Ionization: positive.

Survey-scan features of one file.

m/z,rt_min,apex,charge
607.313,7.86,1.3e1,-
114.975,7.86,1.2e1,-
301.261,7.87,4.3e1,-
639.244,7.88,2.9e1,-
682.289,7.88,1.7e1,-
101.073,7.88,6.1e0,-
531.302,7.89,2.9e1,-
117.964,7.89,9.1e0,-
680.275,7.90,1.9e1,-
576.230,7.90,8.1e0,-
201.011,7.91,3.2e1,-
111.984,7.91,2.5e1,-
184.990,7.91,1.1e1,-
236.950,7.91,9.1e0,-
608.309,7.91,5.1e0,-
186.961,7.92,3.5e1,-
283.248,7.92,1.8e1,-
139.997,7.92,1.4e1,-
553.323,7.92,7.1e0,-
186.968,7.92,4.0e1,-
100.511,7.92,1.9e1,-
112.966,7.92,1.6e1,-
110.522,7.92,6.1e0,-
182.988,7.93,3.3e1,-
101.010,7.93,5.1e0,-
102.011,7.95,9.1e0,-
112.016,7.97,3.6e1,-
551.339,7.97,7.1e0,-
187.961,7.97,5.6e0,-
171.995,7.98,1.0e1,-
638.249,7.99,2.5e1,-
639.255,7.99,2.0e1,-
241.887,7.99,1.6e1,-
283.245,8.02,1.4e1,-
100.011,8.02,6.1e0,-
147.977,8.02,5.1e0,-
257.230,8.03,2.2e1,-
117.953,8.03,1.3e1,-
114.972,8.03,1.1e1,-
566.314,8.03,6.1e0,-
102.095,8.03,2.3e1,-
169.979,8.03,1.3e1,-
158.010,8.03,7.1e0,-
112.019,8.04,4.4e1,-
100.511,8.04,2.1e1,-
112.516,8.05,7.1e0,-
149.957,8.06,6.1e0,-
201.016,8.07,3.9e1,-
112.962,8.07,1.3e1,-
102.016,8.07,8.1e0,-
130.968,8.08,4.0e1,-
145.928,8.08,8.4e0,-
139.993,8.09,2.1e1,-
274.870,8.09,6.1e0,-
171.993,8.10,1.4e1,-
115.969,8.11,1.8e1,-
156.976,8.12,1.4e1,-
165.986,8.12,8.1e0,-
130.971,8.13,4.5e1,-
186.965,8.13,4.1e1,-
185.988,8.14,1.6e1,-
100.510,8.15,1.8e1,-
301.261,8.15,5.1e0,-
143.956,8.16,1.2e1,-
101.510,8.16,8.1e0,-
100.012,8.19,8.1e0,-
100.514,8.19,1.6e1,-
172.001,8.19,1.5e1,-
155.005,8.20,3.6e1,-
110.023,8.20,2.3e1,-
147.974,8.20,5.6e0,-
159.970,8.21,1.3e1,-
113.022,8.21,8.8e0,-
140.995,8.22,9.6e0,-
183.990,8.22,6.1e0,-
114.969,8.22,6.1e0,-
169.983,8.23,2.0e1,-
228.198,8.25,2.0e1,-
115.967,8.25,1.7e1,-
113.016,8.25,8.1e0,-
258.916,8.25,5.1e0,-
144.990,8.25,5.1e0,-
111.520,8.26,1.6e1,-
145.958,8.26,1.4e1,-
149.953,8.26,1.1e1,-
156.967,8.27,7.1e0,-
111.988,8.28,1.6e1,-
182.989,8.31,4.0e1,-
142.969,8.31,1.6e1,-
117.960,8.31,8.1e0,-
211.173,8.31,5.7e0,-
100.015,8.32,6.1e0,-
303.898,8.33,1.1e1,-
138.976,8.34,5.1e0,-
111.989,8.37,2.5e1,-
110.019,8.37,2.4e1,-
171.996,8.37,1.5e1,-
186.960,8.38,3.2e1,-
114.975,8.38,1.2e1,-
111.986,8.39,1.8e1,-
